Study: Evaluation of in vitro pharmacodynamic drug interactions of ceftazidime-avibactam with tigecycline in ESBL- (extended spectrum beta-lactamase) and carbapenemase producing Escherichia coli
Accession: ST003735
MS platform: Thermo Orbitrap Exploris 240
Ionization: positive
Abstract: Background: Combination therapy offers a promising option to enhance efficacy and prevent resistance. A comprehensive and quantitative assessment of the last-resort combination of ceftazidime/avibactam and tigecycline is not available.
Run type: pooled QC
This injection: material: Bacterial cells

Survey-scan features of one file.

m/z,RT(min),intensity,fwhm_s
148.060,8.16,8.1e5,9
400.208,8.16,6.8e5,7
197.128,8.16,6.1e5,11
247.111,8.16,5.1e5,14
281.149,8.16,5.1e5,11
249.090,8.17,4.9e6,5
251.106,8.17,4.5e6,5
230.150,8.17,3.0e6,7
130.050,8.17,2.7e6,9
357.213,8.17,2.7e6,21
174.087,8.17,2.3e6,6
267.101,8.17,1.5e6,11
169.097,8.17,1.3e6,6
401.287,8.17,1.2e6,6
336.159,8.17,1.2e6,6
245.077,8.17,1.1e6,5
531.277,8.17,1.1e6,6
267.109,8.17,1.0e6,5
320.181,8.17,8.5e5,6
447.245,8.17,7.2e5,6
241.155,8.17,7.0e5,13
205.064,8.17,6.8e5,5
322.139,8.17,6.4e5,6
582.288,8.17,6.1e5,5
305.113,8.17,5.5e5,6
213.087,8.17,5.4e5,10
527.282,8.17,5.3e5,6
269.161,8.19,6.0e6,6
410.203,8.19,1.0e6,3
291.097,8.19,7.9e5,6
171.076,8.19,5.8e5,6
283.126,8.20,7.4e5,6
242.938,8.22,1.0e6,4
265.116,8.22,7.1e5,4
82.945,8.23,4.4e6,9
174.014,8.23,4.0e6,5
162.998,8.23,2.7e6,4
309.988,8.23,2.1e6,4
184.980,8.23,2.1e6,4
252.967,8.23,1.7e6,4
279.131,8.23,9.5e5,5
263.098,8.23,8.1e5,6
445.963,8.23,6.2e5,5
388.942,8.23,5.8e5,4
377.976,8.23,5.7e5,4
320.954,8.23,5.2e5,5
352.897,8.25,5.2e6,9
692.834,8.25,3.1e6,7
422.882,8.25,2.6e6,8
546.831,8.25,2.2e6,9
760.821,8.25,2.2e6,7
682.805,8.25,1.5e6,8
750.792,8.25,1.1e6,8
284.910,8.25,7.5e5,9
818.780,8.25,7.2e5,7
210.050,8.25,5.6e5,8
820.777,8.25,5.1e5,7
556.859,8.26,5.3e6,7
634.875,8.26,5.2e6,6
624.846,8.26,4.5e6,7
702.863,8.26,3.6e6,6
160.034,8.26,2.6e6,9
770.850,8.26,2.4e6,6
294.939,8.26,2.1e6,7
828.808,8.26,1.5e6,7
626.843,8.26,1.5e6,7
838.837,8.26,1.5e6,6
176.066,8.26,1.5e6,9
162.050,8.26,1.1e6,8
296.009,8.26,1.0e6,7
134.019,8.26,5.2e5,5
752.789,8.28,7.0e5,8
684.802,8.29,1.0e6,8
122.081,8.32,5.3e6,10
614.818,8.32,1.8e6,8
616.815,8.32,1.2e6,9
218.920,8.34,5.6e6,12
410.856,8.34,3.8e6,10
478.843,8.34,2.2e6,10
342.869,8.34,1.6e6,6
327.090,8.34,1.6e6,6
470.812,8.34,1.3e6,6
536.802,8.34,1.3e6,6
604.789,8.34,1.1e6,5
606.786,8.34,1.1e6,6
395.078,8.34,7.9e5,6
672.776,8.34,7.6e5,9
674.773,8.34,7.0e5,10
664.745,8.34,6.3e5,6
740.764,8.34,5.7e5,9
742.761,8.34,5.1e5,9
400.827,8.35,2.4e6,6
402.824,8.35,2.3e6,6
468.815,8.35,1.3e6,6
538.799,8.35,1.1e6,6
344.866,8.35,1.1e6,6
460.783,8.35,1.1e6,6
528.770,8.35,1.0e6,6
458.786,8.35,9.5e5,6
423.269,8.35,9.0e5,5
445.251,8.35,8.8e5,5
526.773,8.35,8.0e5,6
334.837,8.35,7.9e5,6
586.729,8.35,7.1e5,5
596.757,8.35,7.1e5,6
404.821,8.35,7.0e5,6
594.760,8.35,6.9e5,5
518.741,8.35,6.2e5,6
448.757,8.35,5.9e5,6
462.780,8.35,5.8e5,6
457.253,8.35,5.7e5,5
520.738,8.35,5.5e5,5
479.235,8.35,5.5e5,6
578.697,8.35,5.3e5,5
654.716,8.35,5.3e5,5
82.945,8.37,5.6e6,7
305.108,8.37,3.1e6,7
70.065,8.37,2.9e6,5
206.894,8.37,2.4e6,6
392.796,8.37,1.6e6,6
208.891,8.37,1.5e6,6
390.798,8.37,1.1e6,6
385.049,8.37,9.2e5,6
450.754,8.37,8.5e5,6
324.808,8.37,7.7e5,6
363.067,8.37,7.5e5,7
394.793,8.37,7.0e5,6
332.840,8.37,6.3e5,6
382.767,8.37,6.2e5,6
322.811,8.37,5.7e5,6
508.713,8.37,5.6e5,6
452.751,8.37,5.2e5,6
314.779,8.39,9.1e5,6
256.821,8.39,8.0e5,6
432.694,8.39,7.8e5,6
198.862,8.39,7.7e5,6
196.865,8.39,7.0e5,6
440.725,8.39,6.8e5,6
316.776,8.39,5.8e5,6
442.722,8.39,5.7e5,6
254.824,8.39,5.7e5,6
312.782,8.39,5.6e5,6
252.132,8.39,5.0e5,6
430.696,8.40,8.2e5,6
230.150,8.42,2.7e6,11
70.065,8.43,4.4e6,4
242.150,8.45,7.3e5,11
164.920,8.46,1.3e6,15
435.271,8.46,7.2e5,11
247.108,8.46,5.9e5,5
86.096,8.48,6.4e6,17
313.125,8.48,9.0e5,8
263.098,8.49,1.7e6,13
261.046,8.49,6.2e5,5
331.085,8.49,5.3e5,8
133.032,8.51,8.3e5,13
320.119,8.51,6.8e5,11
291.093,8.51,6.8e5,6
401.177,8.51,5.9e5,7
142.938,8.51,5.5e5,19
72.081,8.52,4.4e6,7
379.195,8.52,1.7e6,6
219.072,8.52,7.5e5,6
276.155,8.54,2.6e6,7
173.128,8.54,8.5e5,6
129.102,8.54,6.4e5,6
298.137,8.55,2.2e6,7
403.176,8.55,7.7e5,8
70.065,8.57,5.3e6,8
351.166,8.57,6.7e5,7
120.081,8.60,1.5e6,15
289.091,8.60,8.3e5,11
269.150,8.62,5.5e5,17
325.148,8.62,5.3e5,6
72.081,8.63,5.5e6,6
283.126,8.63,1.8e6,11
317.111,8.63,1.0e6,5
458.334,8.63,8.6e5,8
317.182,8.63,5.6e5,7
295.129,8.65,5.8e6,5
703.338,8.65,5.0e5,7
277.118,8.68,5.0e5,5
459.256,8.69,6.9e5,12
72.081,8.71,5.6e6,6
120.081,8.71,1.8e6,8
133.032,8.71,9.5e5,28
104.053,8.71,5.1e5,72
118.086,8.72,6.1e6,26
150.058,8.72,3.8e6,21
401.287,8.72,3.6e6,12
445.229,8.72,7.0e5,15
291.143,8.74,5.5e6,16
237.090,8.74,4.0e6,8
270.158,8.74,2.0e6,11
110.070,8.74,5.8e5,14
223.155,8.74,5.2e5,13
72.081,8.75,6.3e6,16
391.237,8.75,5.1e5,10
269.173,8.77,5.8e5,9
232.174,8.77,5.3e5,288
364.161,8.78,1.6e6,9
276.137,8.78,1.0e6,10
260.161,8.82,2.9e6,6
366.163,8.82,2.4e6,5
332.182,8.82,2.0e6,6
354.163,8.82,1.2e6,6
268.127,8.82,1.1e6,5
201.123,8.82,1.1e6,12
346.197,8.82,7.9e5,7
282.142,8.82,7.8e5,6
424.208,8.82,7.6e5,5
216.134,8.82,6.7e5,9
246.145,8.82,5.4e5,11
233.150,8.82,5.3e5,29
187.108,8.83,3.1e6,12
86.060,8.83,1.1e6,6
431.250,8.83,7.2e5,8
269.111,8.85,1.5e6,7
159.113,8.85,1.0e6,11
145.097,8.85,6.8e5,7
70.065,8.86,6.1e6,16
393.180,8.86,2.7e6,10
414.198,8.86,2.6e6,12
275.208,8.86,1.9e6,37
415.162,8.86,1.5e6,10
197.090,8.86,1.2e6,7
285.167,8.86,1.1e6,7
245.138,8.86,5.7e5,8
118.086,8.88,6.0e6,8
192.087,8.88,5.3e5,11
227.100,8.89,2.8e6,7
159.113,8.89,1.4e6,5
339.166,8.89,1.2e6,14
289.187,8.89,8.7e5,11
410.192,8.89,7.7e5,7
281.113,8.89,6.6e5,11
541.345,8.89,6.1e5,10
253.118,8.91,3.9e6,7
182.081,8.91,1.1e6,8
317.182,8.91,9.0e5,8
272.160,8.91,8.7e5,9
455.306,8.91,6.4e5,26
521.281,8.92,1.7e6,5
511.237,8.92,1.3e6,13
543.263,8.92,1.1e6,4
261.137,8.92,9.5e5,4
261.135,8.92,6.8e5,6
261.153,8.92,6.0e5,6
94.062,8.92,5.1e5,9
354.163,8.94,9.9e5,6
592.318,8.94,5.9e5,5
176.092,8.95,1.3e6,7
250.144,8.95,9.3e5,10
251.141,8.97,3.0e6,13
104.067,8.97,5.3e5,10
122.076,8.99,4.4e6,7
488.286,8.99,2.8e6,14
559.381,8.99,2.7e6,10
382.250,8.99,1.7e6,7
122.074,8.99,1.6e6,11
122.091,8.99,1.4e6,7
122.075,8.99,1.3e6,12
348.176,8.99,1.2e6,12
443.225,8.99,1.2e6,10
261.090,8.99,8.0e5,8
539.282,8.99,6.6e5,15
302.182,8.99,6.3e5,6
74.060,9.00,4.2e6,5
122.093,9.00,1.1e6,10
122.061,9.00,1.1e6,7
393.250,9.02,1.2e6,13
519.229,9.02,1.1e6,5
717.522,9.02,9.6e5,5
465.207,9.02,6.5e5,12
291.097,9.02,5.4e5,17
123.078,9.03,4.9e6,11
521.281,9.03,3.1e6,5
332.331,9.03,1.4e6,96
373.281,9.03,1.4e6,17
543.263,9.03,1.3e6,3
148.060,9.03,9.8e5,7
360.262,9.03,8.3e5,13
304.300,9.03,7.9e5,112
305.108,9.03,6.4e5,10
489.255,9.05,4.0e6,5
334.140,9.05,1.5e6,8
575.303,9.05,1.4e6,6
228.417,9.05,1.3e6,12
87.044,9.05,1.2e6,11
442.229,9.05,1.1e6,7
299.100,9.05,7.3e5,7
228.171,9.05,7.2e5,49
105.068,9.05,6.8e5,7
622.328,9.05,6.3e5,9
226.155,9.05,6.1e5,49
565.245,9.05,6.1e5,4
103.123,9.05,5.7e5,12
69.033,9.05,5.2e5,7
385.256,9.06,6.2e6,10
122.085,9.06,3.5e6,9
337.148,9.06,1.9e6,7
384.174,9.06,1.9e6,7
122.045,9.06,1.3e6,7
386.192,9.06,1.2e6,6
421.256,9.06,1.2e6,10
122.117,9.06,1.0e6,9
122.088,9.06,8.1e5,11
344.181,9.08,6.3e6,6
122.087,9.08,2.0e6,6
336.192,9.08,1.4e6,7
216.142,9.08,5.5e5,5
83.060,9.09,5.3e5,7
84.081,9.09,5.0e5,53
362.192,9.11,6.2e6,18
301.150,9.11,2.1e6,10
244.129,9.11,1.9e6,6
308.124,9.11,1.8e6,10
124.079,9.11,1.3e6,6
531.277,9.11,9.6e5,6
505.232,9.11,9.0e5,17
596.303,9.11,8.5e5,12
84.044,9.11,7.9e5,8
367.159,9.11,7.1e5,11
578.303,9.11,6.8e5,11
193.131,9.11,6.3e5,8
556.271,9.11,6.2e5,10
712.361,9.11,5.9e5,7
289.187,9.11,5.7e5,7
70.064,9.11,5.5e5,11
121.069,9.12,1.9e6,9
414.198,9.12,1.1e6,13
473.235,9.12,1.0e6,8
495.217,9.12,6.4e5,6
381.174,9.12,5.2e5,12
70.065,9.14,5.6e6,6
132.065,9.14,4.4e6,4
176.103,9.14,1.0e6,15
148.077,9.14,6.5e5,21
184.071,9.14,5.2e5,7
217.129,9.15,1.7e6,10
283.140,9.15,1.2e6,10
359.192,9.15,1.2e6,11
424.207,9.17,1.7e6,6
261.134,9.17,5.3e5,5
283.126,9.18,3.5e6,5
521.281,9.20,2.3e6,5
134.081,9.20,1.6e6,10
148.060,9.20,8.8e5,5
306.166,9.20,6.8e5,9
345.177,9.22,2.0e6,12
368.229,9.22,1.9e6,13
86.060,9.22,1.0e6,17
262.141,9.22,7.2e5,5
237.090,9.22,5.8e5,10
475.240,9.23,2.8e6,12
322.143,9.23,2.2e6,12
287.103,9.23,8.5e5,13
150.058,9.25,3.5e6,6
283.129,9.25,3.2e6,6
357.177,9.25,3.2e6,11
589.366,9.26,2.2e6,10
334.140,9.26,1.5e6,7
318.166,9.26,1.2e6,15
349.151,9.26,7.8e5,8
271.151,9.26,6.7e5,6
502.334,9.29,4.2e6,9
403.176,9.29,2.4e6,7
239.103,9.29,1.8e6,6
345.188,9.29,9.5e5,6
487.251,9.29,8.8e5,10
398.240,9.29,8.0e5,17
455.225,9.29,5.3e5,10
146.081,9.31,6.5e5,21
287.117,9.31,5.1e5,11
118.086,9.32,5.6e6,15
72.081,9.32,4.6e6,15
74.060,9.32,3.3e6,21
383.204,9.32,8.6e5,10
332.181,9.34,1.5e6,6
386.192,9.34,1.2e6,8
460.313,9.34,8.7e5,13
581.296,9.35,6.8e5,7
72.081,9.37,4.0e6,5
247.129,9.37,3.6e6,6
388.151,9.37,2.4e6,9
444.318,9.37,1.3e6,11
182.092,9.38,3.9e6,11
199.108,9.38,1.5e6,10
131.118,9.38,8.5e5,304
724.373,9.38,7.7e5,9
249.098,9.40,1.3e6,9
289.091,9.40,6.9e5,10
685.351,9.40,5.1e5,11
265.129,9.42,1.8e6,10
149.027,9.42,8.0e5,14
456.318,9.42,7.7e5,15
482.235,9.42,5.8e5,7
408.185,9.42,5.2e5,8
386.203,9.43,1.3e6,7
75.026,9.43,5.3e5,12
